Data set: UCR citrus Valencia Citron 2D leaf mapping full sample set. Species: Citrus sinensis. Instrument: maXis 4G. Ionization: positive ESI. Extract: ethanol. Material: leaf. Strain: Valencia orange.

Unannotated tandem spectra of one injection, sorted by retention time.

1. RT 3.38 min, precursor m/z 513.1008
513.1049, int 999
337.0544, int 440
177.0563, int 401
199.0352, int 352
117.0369, int 193
247.1331, int 179
145.0302, int 169
234.1174, int 144
164.0766, int 130
226.1464, int 113
248.9792, int 113
145.0620, int 102
230.9852, int 95
316.0711, int 95

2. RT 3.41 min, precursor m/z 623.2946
281.1789, int 999
207.1401, int 231
282.1829, int 208
443.2228, int 112
147.1227, int 74
246.9156, int 54
163.0601, int 47
621.3228, int 46
127.0753, int 45
207.0659, int 45
299.1852, int 45
119.0908, int 43
243.9522, int 41
312.9547, int 38

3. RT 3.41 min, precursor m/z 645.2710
645.2775, int 999
483.2250, int 150
177.0544, int 130
393.1087, int 97
134.1063, int 89
394.0551, int 76
369.1598, int 62
206.0562, int 58
282.1322, int 54
200.1226, int 52
642.7891, int 52
455.1792, int 49
481.1758, int 49
533.5277, int 49

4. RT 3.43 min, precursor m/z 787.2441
311.0893, int 999
479.1357, int 822
280.0708, int 346
785.4504, int 285
177.0581, int 225
147.0689, int 212
741.2841, int 186
151.1174, int 173
521.1543, int 173
178.0609, int 164
149.0295, int 156
206.9698, int 156
207.0725, int 156
83.0544, int 151

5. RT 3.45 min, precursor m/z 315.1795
315.1772, int 999
149.0603, int 247
296.1341, int 127
175.9666, int 105
210.1009, int 93
105.0691, int 90
105.0347, int 84
157.0371, int 84
313.1761, int 74
118.0660, int 71
127.0453, int 71
150.0608, int 71
177.0565, int 71
260.0280, int 68

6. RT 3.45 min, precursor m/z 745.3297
745.3364, int 999
717.3340, int 365
174.0578, int 210
212.1432, int 197
191.0787, int 176
532.2654, int 162
288.1357, int 123
395.1055, int 118
262.1211, int 113
328.1288, int 109
430.2117, int 104
585.7283, int 92
617.2676, int 92
621.2861, int 92

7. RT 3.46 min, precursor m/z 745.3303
745.3301, int 999
717.3356, int 311
174.0571, int 102
177.0550, int 100
674.2941, int 97
212.1427, int 74
718.3439, int 62
413.1818, int 57
743.4117, int 57
727.2904, int 48
369.2771, int 47
493.2264, int 42
620.2752, int 41
366.1434, int 39

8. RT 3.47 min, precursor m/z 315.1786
315.1777, int 999
105.0299, int 194
149.0589, int 181
149.0391, int 64
151.1122, int 59
174.9728, int 57
207.0633, int 53
223.0598, int 46
254.1165, int 46
214.9918, int 43
293.1354, int 39
313.1138, int 39
235.1700, int 37
285.1029, int 30

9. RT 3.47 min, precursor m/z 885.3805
885.3805, int 999
330.1501, int 380
157.0954, int 304
385.1809, int 210
146.0616, int 196
147.0714, int 134
260.1001, int 131
210.0938, int 129
407.1498, int 113
868.3652, int 113
261.1275, int 110
395.1692, int 110
224.0953, int 108
215.1462, int 106

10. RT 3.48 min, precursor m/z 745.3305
745.3300, int 999
717.3354, int 180
174.0553, int 50
146.0615, int 48
718.3507, int 43
238.1629, int 39
333.1602, int 37
413.1835, int 36
334.1578, int 35
742.2123, int 35
338.1496, int 34
463.3609, int 32
201.1523, int 31
674.2919, int 30

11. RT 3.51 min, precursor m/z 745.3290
745.3302, int 999
717.3403, int 504
177.0579, int 237
175.0714, int 223
199.0630, int 188
81.0371, int 173
134.0959, int 173
430.2063, int 173
742.2991, int 173
207.0659, int 168
455.2257, int 168
264.0346, int 158
338.1452, int 153
559.2649, int 153

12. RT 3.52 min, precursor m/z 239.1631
239.1639, int 999
149.0971, int 202
177.0564, int 196
105.0326, int 168
123.1165, int 157
133.0184, int 138
179.0087, int 104
225.1066, int 93
219.1099, int 90
228.1310, int 90
221.1828, int 87
130.0359, int 84
95.0503, int 81
159.0060, int 81

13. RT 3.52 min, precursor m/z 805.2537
497.1423, int 999
153.0211, int 625
195.0665, int 587
179.0344, int 419
498.1526, int 387
177.0568, int 279
149.0638, int 228
153.0529, int 219
215.1468, int 140
195.0944, int 133
495.1263, int 130
263.0568, int 120
539.1462, int 120
563.1732, int 120

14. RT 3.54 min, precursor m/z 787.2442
311.0902, int 999
479.1331, int 360
279.0664, int 337
153.0279, int 193
251.0772, int 167
264.0612, int 127
480.1313, int 118
147.0449, int 115
521.1425, int 115
252.0710, int 112
253.0837, int 112
287.1223, int 107
127.0351, int 101
85.0349, int 98

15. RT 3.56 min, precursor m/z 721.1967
207.0669, int 999
175.0397, int 195
147.0451, int 122
119.0493, int 72
208.0662, int 49
209.0780, int 32
179.0704, int 26
132.0195, int 23
146.0381, int 21
207.0144, int 17
177.0586, int 17
514.1896, int 15
370.1207, int 15
477.1273, int 14

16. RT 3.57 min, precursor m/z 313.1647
313.1616, int 999
177.0560, int 193
105.0361, int 123
212.9817, int 123
87.0101, int 119
121.1042, int 115
286.8907, int 111
239.0650, int 95
93.0675, int 86
111.1158, int 86
149.0583, int 86
267.1329, int 86
209.1521, int 82
221.9711, int 74

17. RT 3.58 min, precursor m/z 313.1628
313.1622, int 999
116.0012, int 139
119.0871, int 102
93.0702, int 98
149.0563, int 91
131.0231, int 77
184.9393, int 77
237.0894, int 77
259.0082, int 69
267.1581, int 62
269.1026, int 62
253.1339, int 58
211.1285, int 51
261.0321, int 51

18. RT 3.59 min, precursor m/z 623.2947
281.1759, int 999
299.1899, int 333
207.1435, int 172
147.1208, int 96
151.1131, int 80
282.1832, int 79
376.6706, int 69
300.1890, int 68
297.0616, int 65
129.0684, int 63
145.0267, int 60
112.0473, int 54
285.9635, int 54
189.1260, int 52

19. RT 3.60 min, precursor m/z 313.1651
313.1641, int 999
177.0513, int 165
121.0984, int 118
123.1193, int 90
130.1004, int 90
248.9877, int 87
281.1746, int 87
294.2058, int 87
186.9676, int 83
256.9672, int 83
98.9618, int 79
175.0010, int 79
201.1652, int 79
243.0260, int 79

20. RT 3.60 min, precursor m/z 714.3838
714.3826, int 999
696.3655, int 239
197.1279, int 197
169.1336, int 192
207.0687, int 174
221.0902, int 171
615.3246, int 153
500.2599, int 132
145.0325, int 130
256.1308, int 109
485.2290, int 106
393.2467, int 101
711.4152, int 99
136.0767, int 86

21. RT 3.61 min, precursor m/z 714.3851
714.3841, int 999
169.1358, int 372
197.1312, int 369
136.0760, int 202
518.2665, int 143
331.0882, int 137
235.1546, int 113
500.2578, int 113
405.1154, int 110
322.1391, int 107
436.2000, int 107
197.1584, int 104
487.2722, int 104
597.2911, int 104

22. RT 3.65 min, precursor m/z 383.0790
105.0342, int 999
367.2723, int 329
383.0802, int 260
117.0905, int 243
175.1295, int 131
368.2706, int 119
284.1703, int 101
177.0574, int 83
381.0010, int 81
81.0697, int 73
166.0761, int 73
160.9870, int 66
106.0369, int 63
251.1728, int 63

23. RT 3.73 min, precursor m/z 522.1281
274.0717, int 999
522.1358, int 411
275.0739, int 338
231.0549, int 323
259.0497, int 203
520.1667, int 83
331.0835, int 81
127.0435, int 78
245.0861, int 76
237.1889, int 69
129.0728, int 66
186.0516, int 66
232.0822, int 66
242.0405, int 66

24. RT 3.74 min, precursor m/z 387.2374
387.2388, int 999
325.0920, int 40
329.2008, int 35
385.2206, int 34
342.0948, int 31
199.9944, int 30
255.1662, int 28
179.0546, int 27
244.0982, int 27
303.1485, int 27
368.0730, int 26
228.1219, int 23
287.1069, int 22
308.1282, int 22

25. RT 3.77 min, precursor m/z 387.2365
387.2353, int 999
367.2560, int 54
140.0560, int 52
123.1218, int 44
282.8445, int 40
348.1029, int 37
153.0905, int 34
331.1043, int 34
191.0756, int 32
215.1273, int 32
237.0151, int 31
270.1517, int 31
279.8783, int 31
156.0060, int 30

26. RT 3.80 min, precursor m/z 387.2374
387.2423, int 999
376.7425, int 128
145.0297, int 117
177.0577, int 103
299.1081, int 99
303.0861, int 99
177.0388, int 89
176.1507, int 85
247.1635, int 85
345.0595, int 85
367.2296, int 85
222.0820, int 81
214.1464, int 71
269.1360, int 67

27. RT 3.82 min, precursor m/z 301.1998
301.2003, int 999
167.0307, int 105
105.0335, int 84
249.1054, int 75
113.0632, int 72
181.1003, int 69
178.0079, int 60
293.0990, int 51
142.9539, int 48
220.0949, int 48
229.0864, int 48
285.0992, int 48
259.9077, int 36
299.1794, int 36

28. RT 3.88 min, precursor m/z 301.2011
301.2025, int 999
271.0984, int 115
189.0641, int 101
141.9761, int 76
292.1281, int 70
170.9727, int 67
255.1080, int 67
142.9896, int 65
192.0743, int 56
258.0110, int 56
299.0843, int 56
169.0002, int 51
138.9778, int 48
178.0444, int 45

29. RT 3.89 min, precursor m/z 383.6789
383.6789, int 999
374.6767, int 126
375.1857, int 65
213.1418, int 53
368.6744, int 53
313.1407, int 47
365.6768, int 47
376.6671, int 47
369.6717, int 46
335.1786, int 39
355.1751, int 39
232.1105, int 38
245.1484, int 35
372.6559, int 35

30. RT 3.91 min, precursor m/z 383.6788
383.6775, int 999
374.6731, int 182
375.1731, int 44
130.0687, int 41
368.6711, int 35
298.1121, int 32
354.6749, int 32
248.1533, int 31
376.6603, int 29
293.1503, int 28
369.6761, int 28
304.1109, int 27
272.1394, int 25
362.1436, int 25
